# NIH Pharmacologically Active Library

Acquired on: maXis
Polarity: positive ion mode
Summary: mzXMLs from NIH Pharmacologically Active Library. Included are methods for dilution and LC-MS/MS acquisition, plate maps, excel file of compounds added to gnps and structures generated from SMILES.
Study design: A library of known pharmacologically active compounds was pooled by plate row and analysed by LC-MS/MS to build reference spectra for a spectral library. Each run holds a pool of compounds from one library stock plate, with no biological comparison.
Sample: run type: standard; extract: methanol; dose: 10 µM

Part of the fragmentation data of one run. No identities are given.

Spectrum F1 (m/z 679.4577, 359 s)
679.460 100
214.120 57
450.313 35
135.000 34
648.212 34
216.181 32
371.100 31
437.161 30
502.601 28
534.459 28
573.275 28
580.796 28
343.856 26
373.089 26

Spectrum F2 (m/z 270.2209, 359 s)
270.221 100
171.104 55
185.117 38
156.082 20
172.113 20
170.092 19
211.854 19
155.075 15
182.009 15
254.153 15
55.050 14
66.054 14
131.083 14
153.066 14

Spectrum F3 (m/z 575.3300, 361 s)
299.162 100
300.168 44
129.985 23
240.960 18
317.183 17
279.092 15
331.146 15
117.964 14
285.315 14
283.177 14
338.818 14
407.225 14
234.199 13
301.156 13

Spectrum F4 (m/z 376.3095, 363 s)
311.293 100
102.092 91
368.360 76
303.197 67
145.051 56
246.932 39
301.173 35
97.101 32
217.928 32
361.898 32
195.170 30
184.096 29
95.084 28
123.116 28

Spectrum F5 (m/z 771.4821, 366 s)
771.487 100
538.391 12
324.172 11
498.361 10
276.955 9
402.280 9
681.976 9
702.928 9
252.983 9
301.141 9
193.113 9
557.609 9
181.083 9
660.747 8

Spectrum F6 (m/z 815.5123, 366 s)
815.512 100
538.396 35
537.383 32
539.420 17
292.242 16
535.807 16
146.938 14
279.083 14
433.750 14
537.490 14
646.130 14
632.312 14
219.076 13
539.116 13

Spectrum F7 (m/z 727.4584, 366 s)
727.458 100
214.117 11
642.339 9
641.343 7
641.257 7
179.112 7
413.179 7
220.176 6
597.073 6
397.218 6
371.441 6
391.203 6
214.137 6
284.139 6

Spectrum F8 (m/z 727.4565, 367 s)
727.457 100
643.325 8
271.159 6
431.866 6
641.352 5
276.121 5
359.202 5
199.099 5
435.220 5
662.032 5
287.140 4
672.381 4
110.030 4
139.068 4

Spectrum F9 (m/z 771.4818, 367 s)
771.479 100
574.299 12
239.144 10
367.981 10
723.428 10
133.085 8
546.782 8
493.172 8
507.287 8
243.116 8
537.376 7
214.119 7
359.196 7
142.055 7

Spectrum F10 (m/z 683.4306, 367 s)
683.429 100
243.115 14
271.143 11
86.066 9
50.015 9
537.407 9
314.042 9
597.312 9
291.205 8
419.223 8
201.067 8
478.563 8
141.048 8
590.481 8

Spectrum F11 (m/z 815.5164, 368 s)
537.389 100
538.394 34
539.393 14
815.509 6
301.143 5
211.072 5
442.729 5
485.033 4
540.401 4
192.030 4
302.140 4
405.904 3
226.958 3
506.924 3

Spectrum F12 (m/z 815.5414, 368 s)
537.391 100
538.397 58
539.393 14
301.139 10
540.397 4
306.919 2
537.276 2
538.243 2
215.093 2
308.679 2
361.198 2
141.025 2

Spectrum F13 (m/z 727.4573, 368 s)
727.454 100
287.140 12
641.329 9
184.044 8
724.596 8
254.889 7
671.493 7
246.085 7
400.091 6
302.137 6
244.131 6
182.933 6
511.024 6
156.075 6

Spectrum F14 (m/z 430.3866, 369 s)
311.291 100
312.296 42
255.051 11
293.679 9
313.289 8
378.881 8
99.046 8
102.090 8
201.104 8
147.102 7
301.146 7
235.001 7
345.989 7
333.069 7

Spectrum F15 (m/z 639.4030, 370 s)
639.408 100
553.295 9
215.083 4
537.396 4
301.124 3
155.070 3
501.508 3
111.055 3
554.308 3
219.011 3
316.892 3
284.146 3
383.790 3
391.190 3

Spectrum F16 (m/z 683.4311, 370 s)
683.429 100
155.066 11
340.324 10
186.089 9
616.403 7
301.153 6
165.014 6
121.104 6
405.153 6
141.861 6
391.195 6
199.057 6
214.111 6
331.168 6

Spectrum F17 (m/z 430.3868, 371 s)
311.292 100
312.296 47
154.100 18
151.146 17
147.010 15
173.098 14
241.127 14
117.075 14
123.118 14
256.197 13
235.978 12
248.995 12
109.101 12
352.192 11

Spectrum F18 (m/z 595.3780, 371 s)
595.378 100
509.270 13
510.272 8
215.092 7
155.064 4
111.051 4
199.095 4
228.129 4
285.177 4
156.068 4
342.009 4
418.480 4
555.464 4
261.082 3

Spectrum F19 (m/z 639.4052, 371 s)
639.407 100
185.080 7
287.141 6
554.296 6
511.861 6
385.169 5
259.063 5
122.102 5
271.160 5
112.051 4
574.629 4
217.080 4
361.187 4
361.262 4

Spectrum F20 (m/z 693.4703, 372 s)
693.471 100
413.268 8
333.044 8
396.088 8
231.063 7
664.483 6
419.190 6
551.362 6
403.178 6
354.066 6
403.114 6
634.366 6
691.765 6
332.067 6

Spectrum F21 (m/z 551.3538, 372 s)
551.352 100
313.175 13
156.078 12
199.097 12
287.147 10
465.249 10
489.250 7
387.476 7
234.172 7
288.163 6
311.972 6
425.221 6
214.114 6
532.023 6

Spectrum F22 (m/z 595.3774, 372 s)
595.377 100
199.094 14
509.271 11
155.069 10
331.173 8
171.064 8
111.039 7
170.087 6
510.280 6
127.036 6
287.140 5
243.113 5
347.170 5
184.101 5

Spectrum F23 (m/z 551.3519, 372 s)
551.351 100
465.237 10
303.140 8
199.095 8
127.039 7
171.065 6
466.252 5
156.075 5
188.091 5
183.098 5
508.696 5
70.038 5
279.056 5
324.043 4

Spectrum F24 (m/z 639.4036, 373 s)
639.404 100
301.129 41
310.876 35
298.956 30
636.423 27
164.927 26
215.096 26
606.060 25
475.294 24
515.280 24
140.074 23
288.166 23
367.245 23
342.168 22

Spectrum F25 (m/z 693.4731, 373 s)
693.471 100
561.446 27
278.036 23
162.087 21
639.907 21
481.314 20
419.168 20
309.190 19
360.253 19
367.188 19
224.074 18
381.225 18
361.800 18
107.083 17

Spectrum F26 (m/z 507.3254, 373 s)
507.331 100
422.222 18
171.062 12
80.963 10
340.204 10
348.827 9
109.107 9
112.052 9
243.110 9
288.815 8
468.231 8
314.131 8
287.133 8
338.166 8

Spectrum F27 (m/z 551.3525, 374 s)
551.354 100
465.244 13
199.094 9
127.035 6
218.070 5
466.250 5
156.076 5
314.184 5
287.144 4
174.000 4
398.913 4
170.090 4
345.215 4
243.125 4

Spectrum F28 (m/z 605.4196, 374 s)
605.420 100
282.121 13
297.143 9
162.076 6
287.197 5
453.375 5
149.072 5
147.049 5
283.117 5
603.384 5
275.939 5
262.818 4
166.917 4
121.086 4

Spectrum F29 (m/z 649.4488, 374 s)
649.446 100
537.396 14
580.901 8
329.233 8
273.851 8
473.339 8
538.407 7
283.258 7
226.949 7
234.992 7
281.058 7
563.230 7
631.307 7
364.196 6

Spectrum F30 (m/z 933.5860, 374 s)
537.392 100
419.182 47
538.400 39
420.176 30
217.001 18
539.390 16
418.260 15
738.636 14
568.932 14
489.981 14
537.532 14
540.385 13
646.044 13
419.082 13

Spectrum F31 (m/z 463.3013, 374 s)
463.299 100
144.086 13
222.967 12
105.066 12
171.067 12
421.093 12
156.070 11
227.042 11
153.959 11
306.860 11
142.041 11
199.098 10
337.162 10
151.142 9

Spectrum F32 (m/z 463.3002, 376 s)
463.301 100
215.082 11
156.080 8
377.809 7
337.230 7
219.170 7
237.108 7
272.032 7
438.385 7
391.282 6
72.975 6
323.212 6
285.766 6
416.211 6

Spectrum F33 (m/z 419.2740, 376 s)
419.275 100
246.857 20
293.135 19
204.113 16
162.965 16
292.007 16
241.202 15
282.197 15
140.907 15
142.055 14
341.268 14
227.153 14
307.143 14
330.148 14

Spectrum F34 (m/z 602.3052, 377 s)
282.123 100
149.070 92
297.147 84
162.078 33
283.123 26
296.138 22
298.151 19
278.127 17
150.072 16
254.129 15
266.126 15
121.089 12
136.075 11
268.139 10

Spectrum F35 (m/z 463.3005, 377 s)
463.299 100
127.035 20
170.084 14
111.041 13
337.156 13
254.833 13
261.977 12
186.119 11
228.960 11
230.891 11
149.093 10
339.156 10
422.271 10
341.175 10

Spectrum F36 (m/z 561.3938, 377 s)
561.392 100
305.238 12
556.928 11
379.867 9
480.468 8
353.018 8
110.973 8
134.033 8
348.864 8
361.164 8
187.149 7
355.246 7
330.966 7
386.185 7

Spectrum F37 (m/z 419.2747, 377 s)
419.277 100
239.018 17
243.190 17
293.973 16
172.994 14
158.975 14
313.212 14
121.093 13
217.984 12
316.191 12
127.038 12
250.924 12
277.171 12
310.757 11

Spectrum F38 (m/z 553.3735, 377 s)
551.355 100
313.177 37
354.349 26
117.959 24
368.719 16
496.387 15
133.064 15
153.059 15
127.040 14
196.075 13
277.184 13
265.176 13
399.097 13
199.094 12

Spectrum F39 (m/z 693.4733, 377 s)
693.474 100
107.968 20
552.742 18
404.835 17
465.251 17
322.122 16
315.204 16
369.936 16
395.993 16
422.864 16
415.667 15
597.326 15
184.107 15
288.914 15

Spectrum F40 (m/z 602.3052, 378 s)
282.122 100
297.144 56
149.071 49
283.123 24
298.146 18
162.081 17
267.137 17
385.176 16
150.073 15
268.141 15
280.139 15
121.087 13
279.128 11
254.129 10

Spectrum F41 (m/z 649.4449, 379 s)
649.447 100
537.400 19
538.401 14
537.374 9
504.199 8
647.436 8
262.934 8
123.125 8
144.937 8
163.117 8
330.882 8
454.809 8
265.043 8
188.144 8

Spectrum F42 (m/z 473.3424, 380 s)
473.344 100
109.094 12
214.160 11
214.137 11
312.753 11
411.259 11
445.410 11
220.099 10
232.290 10
150.006 10
287.110 10
137.019 10
182.100 10
240.115 10

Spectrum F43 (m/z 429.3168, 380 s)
429.317 100
313.295 14
383.997 13
201.093 12
145.048 12
228.126 12
261.131 11
310.175 11
364.322 11
186.086 10
350.286 10
101.069 10
156.986 10
203.090 10

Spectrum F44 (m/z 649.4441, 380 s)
649.448 100
537.404 31
128.151 28
412.180 28
220.817 27
216.995 26
199.024 24
295.188 24
226.113 23
620.546 23
244.894 22
158.970 21
234.928 21
311.108 21

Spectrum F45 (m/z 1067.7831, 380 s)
553.389 100
313.178 46
554.387 39
537.393 29
314.212 18
538.104 17
314.180 16
612.323 16
370.905 15
715.400 15
662.929 14
263.195 14
539.400 14
866.573 13

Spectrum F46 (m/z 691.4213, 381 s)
160.075 100
174.089 62
634.362 57
635.361 29
648.376 22
132.081 18
146.096 16
660.380 12
161.079 11
175.096 10
636.358 9
661.379 9
649.389 6
578.277 6

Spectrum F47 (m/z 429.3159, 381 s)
429.317 100
263.076 18
268.746 16
269.880 15
189.950 15
202.133 14
284.190 14
223.999 13
158.098 13
287.137 13
286.169 12
354.912 12
319.092 12
379.443 11

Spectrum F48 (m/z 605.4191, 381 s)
605.423 100
282.121 33
283.126 29
335.981 24
166.085 22
149.068 21
277.035 21
296.863 19
341.071 19
143.990 18
322.082 18
162.082 18
268.088 18
317.239 18

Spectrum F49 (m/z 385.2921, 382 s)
385.290 100
123.112 29
254.848 20
234.989 19
45.962 16
299.069 15
319.914 15
368.276 15
245.143 14
109.098 14
159.116 14
340.303 14
265.001 13
341.171 13

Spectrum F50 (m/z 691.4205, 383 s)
160.075 100
174.091 81
634.362 36
635.359 22
161.078 20
660.390 18
660.379 15
147.095 14
175.095 12
648.380 11
159.988 10
636.377 10
132.081 9
146.097 9

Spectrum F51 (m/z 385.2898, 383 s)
385.292 100
102.092 53
259.175 46
234.995 45
153.086 44
311.300 43
382.314 42
96.076 41
181.858 41
202.098 38
368.339 38
118.087 37
130.990 37
356.117 36

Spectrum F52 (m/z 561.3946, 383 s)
561.393 100
271.166 18
323.810 17
397.396 17
546.619 15
379.219 15
503.207 15
277.171 14
362.171 14
154.062 14
284.264 14
298.237 13
411.162 13
233.189 13

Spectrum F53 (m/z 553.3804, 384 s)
283.259 100
340.318 100
123.114 30
102.090 27
341.320 25
422.418 15
367.409 14
284.265 13
551.348 12
313.178 12
263.196 12
366.338 11
300.284 10
291.823 10

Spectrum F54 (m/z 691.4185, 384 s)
160.074 100
174.091 78
634.368 45
133.087 37
454.202 30
161.077 28
660.394 25
649.401 21
186.078 21
117.062 21
483.141 20
648.382 20
173.090 20
635.383 20

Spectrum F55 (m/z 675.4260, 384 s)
619.368 100
618.371 99
562.300 68
385.158 65
356.135 57
450.183 48
506.246 47
507.240 34
563.276 30
300.082 28
397.126 28
160.076 28
620.380 28
202.994 27

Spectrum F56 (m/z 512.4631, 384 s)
143.015 100
311.291 80
115.019 53
368.351 47
144.019 30
133.033 22
379.269 18
306.066 18
143.041 17
46.058 16
95.858 16
162.029 16
392.243 16
441.261 16

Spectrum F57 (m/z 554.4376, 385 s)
283.261 100
340.318 76
341.324 24
102.089 21
313.180 20
123.116 17
296.867 12
284.277 10
312.285 10
551.348 10
156.080 10
339.709 10
340.796 9
406.719 9

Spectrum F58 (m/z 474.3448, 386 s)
474.349 100
448.325 68
448.435 64
253.237 58
275.229 58
435.024 57
429.743 55
156.080 53
400.135 51
127.007 50
243.824 50
471.397 46
370.199 45
352.162 43

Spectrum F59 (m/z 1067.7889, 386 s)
553.391 100
313.181 58
314.182 58
554.388 35
537.387 22
555.364 21
555.394 20
554.319 17
263.190 14
556.392 12
391.388 11
819.365 11
290.967 11
553.468 11

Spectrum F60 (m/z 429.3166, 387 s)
429.317 100
160.964 12
410.928 11
363.255 11
144.971 10
337.201 10
189.013 10
119.071 10
263.199 10
186.934 9
422.761 9
405.219 9
253.142 9
423.670 9

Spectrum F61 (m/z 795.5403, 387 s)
795.545 100
537.389 27
309.085 19
190.123 18
451.280 18
247.208 17
451.200 17
792.033 17
250.180 16
280.138 15
430.895 15
535.895 15
335.194 14
456.207 14

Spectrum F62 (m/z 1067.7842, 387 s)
553.386 100
313.178 69
554.392 51
314.185 25
537.388 25
555.381 20
651.255 15
511.033 14
403.066 14
553.111 14
551.406 14
50.075 13
81.999 13
132.876 12

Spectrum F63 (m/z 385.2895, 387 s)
385.293 100
126.951 22
147.119 15
215.082 14
382.337 14
116.108 14
261.906 13
311.294 13
237.108 13
265.169 12
115.053 12
162.975 11
251.072 11
201.014 11

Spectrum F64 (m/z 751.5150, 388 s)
751.515 100
538.390 9
78.066 6
537.386 6
470.412 5
742.411 5
179.819 5
302.199 5
508.961 5
507.068 5
577.328 5
200.997 5
360.880 5
522.534 5

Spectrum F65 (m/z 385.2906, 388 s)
385.291 100
311.294 32
159.103 23
255.026 22
149.074 22
294.803 22
177.125 20
200.140 20
203.011 20
233.150 20
102.096 18
189.128 18
245.982 18
357.230 17

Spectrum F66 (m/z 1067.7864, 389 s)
553.386 100
313.179 79
537.387 36
554.388 33
555.393 18
315.182 17
607.295 17
263.201 15
314.188 14
312.172 13
551.406 12
313.225 11
484.231 11
440.253 11

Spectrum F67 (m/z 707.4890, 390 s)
707.490 100
464.959 4
390.058 4
523.663 4
701.472 4
220.933 4
254.004 4
542.889 4
627.836 4
226.958 4
303.131 4
368.348 4
403.334 4
615.351 4

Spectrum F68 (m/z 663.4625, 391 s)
663.461 100
355.066 3
309.199 3
168.980 3
620.407 3
226.994 3
178.793 2
224.921 2
289.096 2
341.284 2
421.003 2
640.844 2
215.076 2
492.173 2

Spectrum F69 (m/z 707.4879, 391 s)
707.488 100
184.079 15
385.172 12
658.988 12
579.783 11
637.357 11
292.248 11
411.158 11
486.270 11
680.924 11
339.005 10
537.398 10
705.429 10
314.166 9

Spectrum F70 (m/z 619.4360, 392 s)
619.437 100
240.958 10
577.332 6
437.218 6
409.148 4
537.399 4
582.518 4
168.932 4
438.947 3
578.334 3
312.851 3
205.038 3
504.404 3
311.294 3

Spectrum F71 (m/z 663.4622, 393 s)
663.465 100
320.990 12
321.022 11
205.112 11
149.134 11
187.925 10
551.315 10
413.365 10
149.018 9
217.015 9
380.021 9
439.207 9
481.249 9
626.335 9

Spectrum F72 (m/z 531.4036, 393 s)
143.016 100
104.998 81
337.109 31
408.101 29
177.017 28
294.891 28
69.958 27
363.175 26
382.949 26
216.980 25
478.267 24
113.126 23
129.987 22
139.072 22

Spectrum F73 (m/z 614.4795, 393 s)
369.346 100
340.079 73
482.297 73
102.090 70
329.251 63
252.961 62
175.099 60
298.154 60
416.507 60
341.207 58
216.980 55
405.195 55
221.137 53
592.049 53

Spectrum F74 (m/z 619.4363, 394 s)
619.435 100
577.335 8
579.323 6
578.337 6
168.930 5
240.955 5
409.138 5
155.070 5
299.055 5
423.134 5
577.198 5
313.168 4
471.004 4
186.950 4

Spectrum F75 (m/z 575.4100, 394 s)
575.410 100
240.960 4
485.156 4
448.165 3
521.261 3
93.068 3
318.204 3
513.100 3
164.838 3
440.980 3
242.951 3
243.125 3
393.197 3
256.092 3

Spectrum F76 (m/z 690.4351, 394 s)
173.104 100
160.075 46
633.371 41
648.373 32
174.113 31
659.433 30
128.051 29
297.031 26
192.944 24
251.054 24
454.257 24
592.338 24
173.153 23
647.412 23

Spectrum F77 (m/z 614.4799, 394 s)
240.956 100
216.983 52
171.002 35
577.313 31
261.146 30
577.343 29
234.983 27
471.760 27
162.932 25
280.068 25
259.137 24
369.351 24
390.090 24
273.047 23

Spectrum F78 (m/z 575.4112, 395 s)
575.414 100
393.215 8
240.963 7
409.142 7
532.867 4
236.153 4
318.197 4
157.106 4
298.154 4
299.248 4
532.215 3
142.064 3
397.678 3
204.047 3

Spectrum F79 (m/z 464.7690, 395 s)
159.093 100
137.059 59
173.105 55
145.091 45
147.115 35
187.114 34
413.213 32
398.189 31
397.195 30
176.128 29
146.095 29
274.114 28
230.163 27
261.140 25

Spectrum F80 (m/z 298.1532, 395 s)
242.093 100
213.090 49
199.063 34
170.072 29
136.048 28
268.113 27
243.098 26
67.988 25
123.050 25
149.069 25
238.114 25
145.097 24
129.002 24
197.084 24

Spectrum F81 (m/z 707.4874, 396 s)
707.494 100
340.324 28
385.165 22
607.344 22
197.975 21
403.186 19
676.847 18
190.137 18
368.337 18
385.297 18
313.158 17
173.061 17
186.194 17
360.914 17

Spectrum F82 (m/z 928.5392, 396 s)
537.394 100
411.208 84
230.155 70
872.465 66
928.539 61
871.482 57
538.396 49
456.255 47
455.249 45
871.457 44
412.206 38
885.502 35
397.202 30
423.214 30

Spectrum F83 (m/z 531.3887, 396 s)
531.384 100
143.015 12
104.998 11
349.186 4
216.986 4
516.790 3
115.022 3
238.978 3
405.170 3
324.781 3
370.103 3
450.476 3
101.003 2
234.987 2

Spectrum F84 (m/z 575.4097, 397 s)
575.407 100
330.097 35
240.954 31
194.095 30
535.291 28
288.916 27
557.411 26
561.361 26
143.022 26
410.149 26
385.168 25
405.203 25
535.259 25
174.986 24

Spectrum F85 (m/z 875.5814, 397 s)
537.388 100
361.176 88
538.393 49
362.181 19
540.394 16
134.064 15
246.060 15
435.314 14
254.210 14
249.123 14
555.406 14
589.963 13
321.935 12
539.240 12

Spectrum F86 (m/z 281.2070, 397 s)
150.028 100
131.090 58
171.101 49
149.020 48
184.106 43
226.143 42
197.124 40
208.110 40
107.048 39
147.119 39
119.088 38
210.125 36
149.132 15

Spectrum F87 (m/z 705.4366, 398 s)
648.379 100
188.106 71
536.254 59
649.381 52
592.312 48
550.266 38
663.397 38
662.395 36
189.113 27
606.330 27
480.189 24
537.253 20
371.126 19
675.395 17

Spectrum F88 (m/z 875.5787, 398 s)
537.395 100
361.180 42
538.387 35
538.420 33
365.272 28
416.076 28
539.382 28
539.124 24
177.091 23
543.385 23
563.201 23
363.168 22
362.193 20
592.892 20

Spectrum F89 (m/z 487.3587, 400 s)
487.353 100
439.126 18
337.179 17
426.419 17
485.125 17
409.110 16
149.129 16
259.120 15
262.150 15
273.110 15
218.060 15
234.845 14
461.711 14
116.105 14

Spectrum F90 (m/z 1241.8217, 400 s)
727.418 100
728.421 42
729.429 20
537.391 10
538.397 6
745.436 6
712.403 5
730.445 4
727.212 4
539.398 3
746.429 3
727.045 3
727.583 3
730.515 3

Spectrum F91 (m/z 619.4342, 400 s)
619.437 100
240.956 97
409.156 51
242.950 41
410.163 35
537.385 34
194.926 30
287.049 30
579.342 28
111.126 28
394.841 28
535.029 28
442.214 27
217.984 25
